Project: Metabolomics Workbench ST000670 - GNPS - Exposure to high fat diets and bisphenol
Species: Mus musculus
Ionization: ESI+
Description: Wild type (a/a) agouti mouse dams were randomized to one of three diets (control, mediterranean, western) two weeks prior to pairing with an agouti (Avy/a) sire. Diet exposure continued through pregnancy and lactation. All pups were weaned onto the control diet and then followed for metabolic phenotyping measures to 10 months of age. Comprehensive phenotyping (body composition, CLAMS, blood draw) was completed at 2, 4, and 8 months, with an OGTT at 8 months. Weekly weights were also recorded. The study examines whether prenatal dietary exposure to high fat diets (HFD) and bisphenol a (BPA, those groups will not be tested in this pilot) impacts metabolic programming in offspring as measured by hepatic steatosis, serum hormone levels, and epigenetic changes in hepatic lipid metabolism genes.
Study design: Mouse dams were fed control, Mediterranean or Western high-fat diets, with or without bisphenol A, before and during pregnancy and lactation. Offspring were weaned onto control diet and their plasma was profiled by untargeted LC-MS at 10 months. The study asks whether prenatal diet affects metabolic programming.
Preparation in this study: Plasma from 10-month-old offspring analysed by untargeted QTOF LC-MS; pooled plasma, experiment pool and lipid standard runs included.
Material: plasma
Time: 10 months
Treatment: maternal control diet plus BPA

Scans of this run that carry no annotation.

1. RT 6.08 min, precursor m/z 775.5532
|peak_mz|abundance|
|---|---|
|184.072|7|
|476.310|2|
|478.328|7|
|500.313|8|
|502.328|12|
|503.330|5|
|526.330|2|
|546.525|2|
|573.489|3|
|599.506|4|
|600.503|2|
|603.535|37|
|708.469|3|
|775.555|100|

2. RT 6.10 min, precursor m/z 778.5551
|peak_mz|abundance|
|---|---|
|146.981|7|
|573.488|14|
|595.470|96|
|719.462|100|
|775.550|17|
|776.043|9|

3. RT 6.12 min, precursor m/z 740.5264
|peak_mz|abundance|
|---|---|
|184.073|28|
|599.503|64|
|729.588|73|
|740.535|100|

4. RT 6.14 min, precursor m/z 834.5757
|peak_mz|abundance|
|---|---|
|184.073|50|
|185.077|7|
|794.569|100|

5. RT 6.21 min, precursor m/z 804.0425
|peak_mz|abundance|
|---|---|
|184.073|58|
|185.077|6|
|264.269|15|
|502.496|4|
|520.506|17|
|599.502|6|
|621.485|64|
|682.560|39|
|700.570|12|
|745.476|66|
|758.569|4|
|782.568|74|
|783.572|100|
|784.574|49|
|785.577|5|

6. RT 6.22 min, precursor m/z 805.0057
|peak_mz|abundance|
|---|---|
|146.980|6|
|184.073|39|
|185.076|4|
|599.502|8|
|600.505|5|
|621.483|100|
|622.487|54|
|745.476|74|
|746.479|49|
|758.564|6|
|782.570|42|
|783.573|44|
|784.574|30|
|785.576|10|
|801.978|4|

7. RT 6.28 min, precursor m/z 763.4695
|peak_mz|abundance|
|---|---|
|184.073|38|
|185.076|16|
|186.078|12|
|761.578|100|

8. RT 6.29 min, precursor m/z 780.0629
|peak_mz|abundance|
|---|---|
|184.073|69|
|185.076|11|
|186.078|6|
|597.484|10|
|721.479|10|
|758.569|53|
|759.572|82|
|760.577|41|
|761.578|100|
|763.585|54|

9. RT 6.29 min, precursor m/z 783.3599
|peak_mz|abundance|
|---|---|
|125.000|7|
|184.073|100|
|184.960|5|
|185.076|28|
|781.063|14|

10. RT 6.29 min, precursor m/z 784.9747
|peak_mz|abundance|
|---|---|
|184.074|100|
|185.076|26|
|186.078|9|

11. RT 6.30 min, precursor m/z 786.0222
|peak_mz|abundance|
|---|---|
|184.073|100|
|185.076|35|
|186.078|22|

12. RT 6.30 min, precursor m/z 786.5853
|peak_mz|abundance|
|---|---|
|184.073|14|
|185.076|6|
|186.077|5|
|187.080|1|
|786.584|100|

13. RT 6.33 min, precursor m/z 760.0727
|peak_mz|abundance|
|---|---|
|125.000|7|
|184.073|100|
|185.076|34|
|186.078|6|

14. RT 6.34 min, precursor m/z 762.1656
|peak_mz|abundance|
|---|---|
|125.000|4|
|184.074|100|
|185.076|36|
|186.078|28|
|187.080|5|
|759.573|12|
|760.576|16|

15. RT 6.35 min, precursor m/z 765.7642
|peak_mz|abundance|
|---|---|
|184.074|13|
|185.077|5|
|186.077|5|
|579.534|40|
|580.537|49|
|623.504|7|
|624.506|100|
|748.546|4|
|761.579|52|
|762.581|73|

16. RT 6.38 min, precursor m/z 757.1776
|peak_mz|abundance|
|---|---|
|184.073|48|
|579.533|100|

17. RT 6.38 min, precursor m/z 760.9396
|peak_mz|abundance|
|---|---|
|184.073|100|
|185.076|36|
|186.078|15|
|758.138|5|

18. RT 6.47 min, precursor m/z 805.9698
|peak_mz|abundance|
|---|---|
|184.073|100|
|601.521|5|
|623.499|21|
|650.524|12|
|747.492|24|
|784.583|33|
|785.587|34|
|786.591|11|
|791.573|68|

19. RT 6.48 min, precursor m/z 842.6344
|peak_mz|abundance|
|---|---|
|184.073|50|
|784.586|91|
|834.600|100|
|842.628|99|

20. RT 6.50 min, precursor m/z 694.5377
|peak_mz|abundance|
|---|---|
|327.200|7|
|579.533|100|

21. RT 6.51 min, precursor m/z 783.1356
|peak_mz|abundance|
|---|---|
|184.074|100|
|185.076|10|

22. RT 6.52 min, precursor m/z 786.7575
|peak_mz|abundance|
|---|---|
|184.074|100|
|185.077|39|
|186.078|16|
|784.072|9|

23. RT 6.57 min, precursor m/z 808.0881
|peak_mz|abundance|
|---|---|
|125.000|7|
|184.074|100|
|184.960|6|
|185.067|4|
|496.339|4|
|805.996|18|

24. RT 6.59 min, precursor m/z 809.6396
|peak_mz|abundance|
|---|---|
|125.000|6|
|184.073|100|
|184.960|5|
|185.076|29|
|806.994|15|

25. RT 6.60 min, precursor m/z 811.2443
|peak_mz|abundance|
|---|---|
|184.073|100|
|185.076|19|
|186.077|5|
|808.997|4|
|809.587|7|

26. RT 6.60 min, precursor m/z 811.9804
|peak_mz|abundance|
|---|---|
|184.074|100|
|185.076|18|
|186.078|4|

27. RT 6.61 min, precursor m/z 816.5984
|peak_mz|abundance|
|---|---|
|184.073|68|
|185.076|8|
|758.568|22|
|808.582|63|
|811.601|100|
|812.604|25|
|816.589|95|

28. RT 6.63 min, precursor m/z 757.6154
|peak_mz|abundance|
|---|---|
|184.073|53|
|364.261|10|
|385.272|35|
|574.490|4|
|607.507|8|
|698.481|6|
|748.526|49|
|757.618|100|

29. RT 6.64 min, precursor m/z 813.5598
|peak_mz|abundance|
|---|---|
|184.073|71|
|185.076|18|
|186.078|12|
|734.572|7|
|792.589|100|

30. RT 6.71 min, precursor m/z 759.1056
|peak_mz|abundance|
|---|---|
|184.074|100|
|185.076|6|

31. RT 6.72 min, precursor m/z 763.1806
|peak_mz|abundance|
|---|---|
|184.074|100|
|185.077|27|
|186.078|15|
|760.582|6|

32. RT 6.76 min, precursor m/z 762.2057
|peak_mz|abundance|
|---|---|
|125.000|6|
|184.073|100|
|185.076|34|
|186.078|11|
|760.146|5|

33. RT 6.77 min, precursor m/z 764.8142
|peak_mz|abundance|
|---|---|
|184.073|100|
|185.076|46|
|186.078|42|
|187.080|9|
|579.535|13|
|762.147|4|

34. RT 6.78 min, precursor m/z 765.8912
|peak_mz|abundance|
|---|---|
|184.073|100|
|185.076|51|
|186.077|56|
|187.081|19|
|188.083|8|
|579.529|20|
|580.533|26|
|625.517|44|
|763.597|22|

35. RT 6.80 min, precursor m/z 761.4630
|peak_mz|abundance|
|---|---|
|86.098|4|
|125.000|10|
|184.073|100|
|184.863|5|
|184.960|8|
|185.075|33|
|759.152|20|

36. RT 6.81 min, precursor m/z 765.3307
|peak_mz|abundance|
|---|---|
|125.000|6|
|184.073|100|
|185.076|30|
|186.077|15|
|187.081|5|
|580.537|17|
|761.586|58|

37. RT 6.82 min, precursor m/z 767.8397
|peak_mz|abundance|
|---|---|
|184.073|83|
|185.077|7|
|186.077|5|
|580.537|10|
|625.521|5|
|626.523|64|
|627.534|44|
|758.573|17|
|760.586|21|
|764.596|24|
|765.598|100|

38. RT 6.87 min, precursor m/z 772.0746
|peak_mz|abundance|
|---|---|
|184.073|100|
|185.076|5|
|760.584|24|
|761.587|21|

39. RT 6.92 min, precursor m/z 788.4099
|peak_mz|abundance|
|---|---|
|184.074|100|
|185.076|35|
|186.078|14|
|786.081|8|

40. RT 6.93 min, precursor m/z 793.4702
|peak_mz|abundance|
|---|---|
|184.073|25|
|185.076|9|
|186.077|6|
|652.536|39|
|789.608|100|

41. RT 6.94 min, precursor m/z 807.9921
|peak_mz|abundance|
|---|---|
|184.073|90|
|185.076|6|
|625.516|16|
|651.532|4|
|652.535|49|
|749.508|17|
|786.597|89|
|787.602|100|
|788.606|31|
|789.606|26|
|793.557|46|

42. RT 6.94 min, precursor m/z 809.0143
|peak_mz|abundance|
|---|---|
|146.981|4|
|184.073|100|
|185.076|4|
|603.534|8|
|625.515|21|
|626.520|6|
|749.509|26|
|750.512|11|
|786.598|44|
|787.602|39|
|788.608|18|
|789.607|6|

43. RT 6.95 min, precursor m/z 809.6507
|peak_mz|abundance|
|---|---|
|184.074|100|
|626.521|5|
|750.510|7|
|786.601|8|
|809.647|72|

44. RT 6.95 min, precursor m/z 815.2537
|peak_mz|abundance|
|---|---|
|184.073|49|
|185.076|7|
|186.077|6|
|626.519|4|
|750.515|4|
|809.586|33|
|809.647|21|
|810.598|100|

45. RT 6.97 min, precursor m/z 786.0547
|peak_mz|abundance|
|---|---|
|125.000|8|
|184.073|100|
|184.863|4|
|184.960|8|
|185.066|6|
|185.167|5|
|524.371|6|
|784.083|20|

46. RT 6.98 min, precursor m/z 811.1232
|peak_mz|abundance|
|---|---|
|125.000|5|
|184.073|100|
|185.076|15|
|809.005|5|

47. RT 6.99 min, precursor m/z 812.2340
|peak_mz|abundance|
|---|---|
|184.073|100|
|185.076|21|
|186.078|5|
|810.003|5|

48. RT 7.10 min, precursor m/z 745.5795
|peak_mz|abundance|
|---|---|
|603.536|26|
|604.541|100|

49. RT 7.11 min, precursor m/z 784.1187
|peak_mz|abundance|
|---|---|
|184.074|87|
|774.603|100|

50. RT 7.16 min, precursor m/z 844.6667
|peak_mz|abundance|
|---|---|
|184.073|30|
|786.598|83|
|797.625|100|
|836.613|11|

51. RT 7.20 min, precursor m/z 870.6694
|peak_mz|abundance|
|---|---|
|184.073|35|
|812.614|100|
|824.616|91|
|870.666|20|
